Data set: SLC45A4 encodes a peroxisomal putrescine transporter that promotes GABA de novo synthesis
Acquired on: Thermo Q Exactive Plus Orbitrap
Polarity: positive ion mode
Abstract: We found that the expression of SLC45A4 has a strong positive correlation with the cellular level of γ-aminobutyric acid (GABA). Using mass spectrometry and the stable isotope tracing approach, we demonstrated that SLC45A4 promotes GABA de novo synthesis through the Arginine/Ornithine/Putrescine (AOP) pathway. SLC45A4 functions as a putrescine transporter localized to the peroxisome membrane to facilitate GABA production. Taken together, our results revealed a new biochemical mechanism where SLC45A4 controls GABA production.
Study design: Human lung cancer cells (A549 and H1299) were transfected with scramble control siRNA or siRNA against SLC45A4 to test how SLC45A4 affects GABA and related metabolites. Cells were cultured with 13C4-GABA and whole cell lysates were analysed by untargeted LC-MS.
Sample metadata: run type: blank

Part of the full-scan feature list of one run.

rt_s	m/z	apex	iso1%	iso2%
1074	524.903	2.4e4	-	-
1074	417.376	2.3e4	-	-
1074	278.268	2.2e4	-	-
1074	154.134	2.1e4	-	-
1075	387.058	3.0e4	-	-
1075	492.404	2.2e4	-	-
1075	253.179	3.1e4	-	-
1076	158.117	3.1e4	-	-
1076	256.190	2.1e4	-	-
1076	385.060	3.0e4	-	-
1076	356.279	2.8e4	-	-
1077	229.198	2.8e4	-	-
1077	450.340	2.8e4	-	-
1077	243.083	2.7e4	-	-
1077	266.174	2.3e4	-	-
1077	305.251	2.2e4	-	-
1077	316.320	2.1e4	-	-
1077	169.122	2.6e4	-	-
1077	289.292	2.1e4	-	-
1078	447.346	3.6e4	-	-
1078	384.325	3.5e4	-	-
1078	420.318	2.6e4	-	-
1078	175.133	2.5e4	-	-
1078	276.195	2.3e4	-	-
1078	301.140	4.5e4	-	-
1078	248.185	2.5e4	-	-
1078	270.894	2.3e4	-	-
1078	308.907	2.1e4	-	-
1078	231.251	3.9e4	-	-
1079	120.056	4.9e4	-	-
1079	332.951	4.3e4	-	-
1079	240.195	2.9e4	-	-
1079	181.122	2.3e4	-	-
1079	150.063	2.2e4	-	-
1079	123.117	2.4e4	-	-
1079	266.891	2.4e4	-	-
1080	228.123	2.1e4	-	-
1080	198.149	3.0e4	-	-
1080	130.958	2.2e4	-	-
1080	184.133	3.5e4	-	-
1082	210.149	2.7e4	-	-
1082	180.102	2.5e4	-	-
1082	162.091	4.7e4	-	-
1082	708.510	2.6e4	-	-
1082	127.112	2.1e4	-	-
1083	238.180	3.2e4	-	-
1083	378.921	2.7e4	-	-
1083	536.164	2.1e4	-	-
1083	721.505	3.7e4	-	-
1084	680.479	3.1e4	-	-
1084	610.183	2.9e4	-	-
1084	274.936	4.6e4	-	-
1084	400.903	2.9e4	-	-
1084	398.923	2.3e4	-	-
1085	266.923	3.3e4	-	-
1086	685.202	3.4e4	-	-
1086	262.113	2.3e4	-	-
1086	326.377	4.1e4	-	-
1086	181.133	4.2e4	-	-
1086	211.173	2.6e4	-	-
1086	486.864	2.5e4	-	-
1086	254.175	2.4e4	-	-
1086	384.295	2.4e4	-	-
1086	299.109	2.4e4	-	-
1086	278.903	2.2e4	-	-
1087	684.202	4.9e4	-	-
1087	298.346	2.2e4	-	-
1087	267.195	2.2e4	-	-
1088	332.330	4.3e4	-	-
1088	137.025	2.2e4	-	-
1088	686.200	2.6e4	-	-
1089	154.122	3.4e4	-	-
1089	164.107	2.3e4	-	-
1091	212.935	2.7e4	-	-
1091	462.903	2.4e4	-	-
1092	526.882	3.4e4	-	-
1092	699.254	2.4e4	-	-
1092	229.199	2.3e4	-	-
1092	244.263	5.2e4	-	-
1093	284.330	3.2e4	-	-
1093	292.876	3.9e4	-	-
1093	202.943	3.4e4	-	-
1093	422.884	2.6e4	-	-
1093	464.882	2.5e4	-	-
1093	312.891	2.3e4	-	-
1094	332.894	3.0e4	-	-
1095	356.913	2.9e4	-	-
1095	106.972	2.8e4	-	-
1095	252.928	2.8e4	-	-
1096	402.882	4.7e4	-	-
1096	218.936	2.3e4	-	-
1096	144.985	2.2e4	-	-
1097	698.253	3.6e4	-	-
1098	833.239	2.6e4	82	-
1098	296.170	2.1e4	-	-
1099	832.238	3.1e4	-	-
1099	290.884	2.9e4	-	-
1099	380.874	2.3e4	-	-
1101	376.211	2.6e4	-	-
1101	424.864	2.3e4	-	-
1102	334.874	2.8e4	-	-
1103	214.253	3.5e4	-	-
1103	154.134	2.6e4	-	-
1105	164.896	4.1e4	-	-
1109	248.185	2.1e4	-	-
1110	335.926	2.3e4	-	-
1110	101.108	2.8e4	-	-
1110	151.011	2.4e4	-	-
1110	143.154	2.3e4	-	-
1111	144.138	2.5e4	-	-
1112	114.111	2.5e4	-	-
1112	116.126	4.9e4	-	-
1113	98.097	3.3e4	-	-
1114	156.149	4.8e4	-	-
1116	186.221	3.1e4	-	-
1118	75.100	4.7e4	-	-
1118	159.149	2.4e4	-	-
1119	306.299	2.2e4	-	-
1120	329.243	3.5e4	-	-
1120	417.376	2.2e4	-	-
1120	372.319	2.1e4	-	-
1120	262.164	4.3e4	-	-
1120	210.930	2.1e4	-	-
1121	73.065	2.1e4	-	-
1122	96.081	2.6e4	-	-
1122	184.181	3.1e4	-	-
1122	125.107	2.4e4	-	-
1123	182.165	2.6e4	-	-
1124	338.253	2.3e4	-	-
1125	432.387	3.5e4	-	-
1125	356.279	2.4e4	-	-
1125	355.259	2.2e4	-	-
1127	335.869	2.2e4	-	-
1128	167.154	2.6e4	-	-
1128	150.063	2.2e4	-	-
1130	149.013	4.6e4	-	-
1130	136.112	2.6e4	-	-
1131	420.318	2.3e4	-	-
1131	181.170	2.2e4	-	-
1131	85.042	2.1e4	-	-
1132	273.253	3.7e4	-	-
1133	246.170	2.6e4	-	-
1133	280.211	2.5e4	-	-
1133	144.102	2.1e4	-	-
1133	249.184	2.5e4	-	-
1135	208.190	2.3e4	-	-
1136	230.175	2.1e4	-	-
1136	408.285	3.9e4	-	-
1136	166.122	2.5e4	-	-
1136	560.191	2.2e4	-	-
1139	282.191	2.2e4	-	-
1139	318.190	2.2e4	-	-
1139	363.171	2.1e4	-	-
1140	227.164	2.2e4	-	-
1141	308.206	2.8e4	-	-
1142	207.124	2.4e4	-	-
1142	164.107	2.2e4	-	-
1143	95.061	2.1e4	-	-
1143	304.284	2.3e4	-	-
1143	359.913	2.1e4	-	-
1143	192.102	2.4e4	-	-
1144	266.159	2.1e4	-	-
1144	220.169	3.3e4	-	-
1144	175.133	2.1e4	-	-
1145	179.106	2.1e4	-	-
1147	176.164	2.8e4	-	-
1147	200.164	2.6e4	-	-
1147	526.882	2.1e4	-	-
1148	146.117	2.6e4	-	-
1148	165.102	2.3e4	-	-
1148	250.164	2.2e4	-	-
1148	131.107	2.1e4	-	-
1148	214.983	4.3e4	-	-
1148	316.125	2.9e4	-	-
1148	169.122	2.3e4	-	-
1148	266.232	2.3e4	-	-
1149	144.102	2.1e4	-	-
1149	235.169	2.5e4	-	-
1149	204.102	2.5e4	-	-
1149	126.091	2.1e4	-	-
1150	229.068	2.7e4	-	-
1150	229.198	3.7e4	-	-
1150	144.138	2.3e4	-	-
1151	221.138	2.9e4	-	-
1151	354.284	2.4e4	-	-
1151	168.138	3.3e4	-	-
1151	232.911	2.5e4	-	-
1151	163.907	2.2e4	-	-
1152	294.206	2.4e4	-	-
1152	253.180	2.4e4	-	-
1152	240.144	2.7e4	-	-
1152	227.211	2.3e4	-	-
1153	420.318	2.1e4	-	-
1153	267.195	3.3e4	-	-
1153	210.929	2.6e4	-	-
1153	207.017	2.3e4	-	-
1154	141.091	2.3e4	-	-
1156	82.945	2.1e4	-	-
1156	182.138	3.0e4	-	-
1156	244.263	2.9e4	-	-
1156	231.159	2.4e4	-	-
1157	358.200	3.6e4	-	-
1157	274.273	3.2e4	-	-
1157	412.389	2.3e4	-	-
1157	210.133	2.2e4	-	-
1157	254.174	2.2e4	-	-
1157	97.065	2.1e4	-	-
1157	214.180	2.7e4	-	-
1157	202.143	2.5e4	-	-
1158	324.237	3.1e4	-	-
1159	322.294	2.2e4	-	-
1159	249.169	3.2e4	-	-
1160	101.116	2.1e4	-	-
1161	183.101	2.8e4	-	-
1161	227.211	2.1e4	-	-
1161	73.065	2.1e4	-	-
1161	149.117	3.0e4	-	-
1161	278.211	2.2e4	-	-
1162	182.190	3.7e4	-	-
1163	150.063	2.4e4	-	-
1163	194.997	2.3e4	-	-
1163	250.164	2.2e4	-	-
1163	177.148	5.0e4	-	-
1163	266.232	2.5e4	-	-
1163	254.138	2.1e4	-	-
1164	162.091	2.6e4	-	-
1164	334.874	2.1e4	-	-
1164	184.096	2.6e4	-	-
1165	142.086	2.6e4	-	-
1165	198.112	2.1e4	-	-
1165	359.913	2.1e4	-	-
1167	181.170	2.2e4	-	-
1167	257.099	2.1e4	-	-
1168	322.258	3.1e4	-	-
1168	131.107	2.2e4	-	-
1168	179.118	2.1e4	-	-
1169	155.118	2.2e4	-	-
1170	322.294	2.4e4	-	-
1171	289.292	3.2e4	-	-
1171	284.294	2.6e4	-	-
1171	95.086	2.4e4	-	-
1171	105.043	2.1e4	-	-
1172	152.948	2.1e4	-	-
1172	175.133	2.1e4	-	-
1173	284.330	2.3e4	-	-
1174	332.330	2.6e4	-	-
1175	246.169	2.1e4	-	-
1177	247.166	2.3e4	-	-
1179	294.206	2.3e4	-	-
1179	210.929	2.1e4	-	-
1179	129.018	2.6e4	-	-
1180	338.217	2.6e4	-	-
1180	222.148	2.1e4	-	-
1180	316.320	3.1e4	-	-
1181	350.326	2.6e4	-	-
1182	282.191	2.4e4	-	-
1182	326.935	2.3e4	-	-
1183	473.264	2.2e4	-	-
1183	532.160	3.1e4	-	-
1183	227.164	2.2e4	-	-
1184	289.237	2.1e4	-	-
1184	243.083	2.9e4	-	-
1185	97.065	2.1e4	-	-
1185	218.110	2.2e4	-	-
1186	270.279	3.7e4	-	-
1186	207.017	2.2e4	-	-
1187	249.185	2.4e4	-	-
1187	356.279	2.1e4	-	-
1188	123.117	2.1e4	-	-
1189	200.862	2.1e4	-	-
1189	130.123	3.0e4	-	-
1190	262.113	2.1e4	-	-
1191	125.096	2.1e4	-	-
1191	266.232	2.1e4	-	-
1191	186.221	2.1e4	-	-
1192	237.169	3.1e4	-	-
1192	163.907	2.3e4	-	-
1192	309.858	2.2e4	-	-
1192	125.107	2.1e4	-	-
1193	112.076	2.1e4	-	-
1193	196.118	2.8e4	-	-
1194	372.318	3.1e4	-	-
1194	111.055	2.1e4	-	-
1196	166.122	2.5e4	-	-
1196	334.873	2.1e4	-	-
1198	256.190	2.2e4	-	-
1200	363.171	2.2e4	-	-
1200	399.177	2.2e4	-	-
1201	82.945	2.2e4	-	-
1201	130.958	2.1e4	-	-
1202	247.153	3.0e4	-	-
1202	359.887	2.7e4	-	-
1202	294.206	2.5e4	-	-
1202	144.102	2.2e4	-	-
1204	148.993	2.6e4	-	-
1204	161.107	2.5e4	-	-
1205	338.253	2.1e4	-	-
1206	335.869	2.7e4	-	-
1206	184.096	2.4e4	-	-
1206	232.911	2.1e4	-	-
1207	141.091	2.5e4	-	-
1208	209.138	2.4e4	-	-
1210	403.232	2.5e4	-	-
1211	309.858	2.2e4	-	-
1212	257.099	2.4e4	-	-
1212	416.348	2.2e4	-	-
1212	250.164	2.1e4	-	-
1212	227.164	2.1e4	-	-
1214	125.096	2.2e4	-	-
1214	169.122	2.2e4	-	-
1214	192.102	2.1e4	-	-
1215	363.171	2.6e4	-	-
1216	212.935	2.2e4	-	-
1216	425.858	2.1e4	-	-
1216	269.866	4.6e4	-	-
1216	203.933	2.6e4	-	-
1216	227.183	2.1e4	-	-
1218	282.191	2.4e4	-	-
1218	318.190	2.2e4	-	-
1220	205.918	3.1e4	-	-
1220	227.164	2.3e4	-	-
1222	163.907	2.1e4	-	-
1222	123.941	3.5e4	-	-
1222	254.174	2.1e4	-	-
1222	324.216	2.1e4	-	-
1224	422.289	2.4e4	-	-
1225	338.253	2.1e4	-	-
1226	98.060	2.1e4	-	-
1226	227.164	2.1e4	-	-
1226	165.925	2.5e4	-	-
1226	194.153	2.3e4	-	-
1227	290.852	3.8e4	-	-
1228	264.180	2.5e4	-	-
1228	358.918	2.4e4	-	-
1228	132.065	2.2e4	-	-
1229	420.318	2.4e4	-	-
1231	147.091	3.0e4	-	-
1232	145.097	2.2e4	-	-
1233	338.900	3.4e4	-	-
1233	412.389	2.5e4	-	-
1234	151.123	2.7e4	-	-
1234	185.117	2.3e4	-	-
1234	101.079	2.9e4	-	-
1234	312.275	2.1e4	-	-
1234	103.131	4.1e4	-	-
1236	109.101	2.2e4	-	-
1237	138.968	2.2e4	-	-
1238	212.935	2.1e4	-	-
1238	447.346	2.4e4	-	-
1238	178.134	4.8e4	-	-
1238	202.943	2.1e4	-	-
1239	83.050	2.4e4	-	-
1240	116.143	4.6e4	-	-
1240	274.947	2.4e4	-	-
1243	294.206	2.3e4	-	-
1243	339.344	2.1e4	-	-
1243	105.996	2.1e4	-	-
1244	359.913	2.4e4	-	-
1245	227.163	2.2e4	-	-
1246	271.889	2.5e4	-	-
1246	329.909	2.3e4	-	-
1246	350.326	2.1e4	-	-
1247	101.116	3.9e4	-	-
1247	132.065	2.1e4	-	-
1249	150.112	2.1e4	-	-
1250	229.905	2.8e4	-	-
1250	166.122	2.1e4	-	-
1250	200.164	2.1e4	-	-
1251	101.108	2.4e4	-	-
1251	165.102	2.1e4	-	-
1252	125.107	2.1e4	-	-
1252	257.099	2.1e4	-	-
1253	363.171	2.1e4	-	-
1254	308.206	2.3e4	-	-
1254	97.065	2.2e4	-	-
1255	296.170	3.0e4	-	-
1256	150.063	2.1e4	-	-
1257	277.921	2.7e4	-	-
1261	114.128	2.3e4	-	-
1262	335.926	2.9e4	-	-
1263	206.139	2.4e4	-	-
1264	143.081	2.2e4	-	-
1265	98.060	2.1e4	-	-
1266	158.117	2.3e4	-	-
1268	257.099	2.2e4	-	-
1271	159.157	2.1e4	-	-
1273	198.148	2.1e4	-	-
1273	422.289	2.2e4	-	-
1273	229.199	2.5e4	-	-
1276	308.206	2.3e4	-	-
1276	157.133	2.1e4	-	-
1278	248.169	2.4e4	-	-
1279	229.068	2.1e4	-	-
1279	186.148	2.2e4	-	-
1279	266.922	2.1e4	-	-
1283	245.936	2.1e4	-	-
1286	329.909	2.2e4	-	-
1287	155.118	2.5e4	-	-
1287	284.330	2.3e4	-	-
1291	338.217	2.1e4	-	-
1299	416.867	2.1e4	-	-
1300	75.100	4.2e4	-	-
1304	329.909	2.1e4	-	-
1304	411.912	2.1e4	-	-
1306	164.118	2.5e4	-	-
1306	262.112	2.1e4	-	-
1307	141.102	3.6e4	-	-
1307	280.175	2.1e4	-	-
1309	168.138	2.1e4	-	-
1314	240.144	2.1e4	-	-
1317	248.169	2.1e4	-	-
1318	286.201	2.1e4	-	-
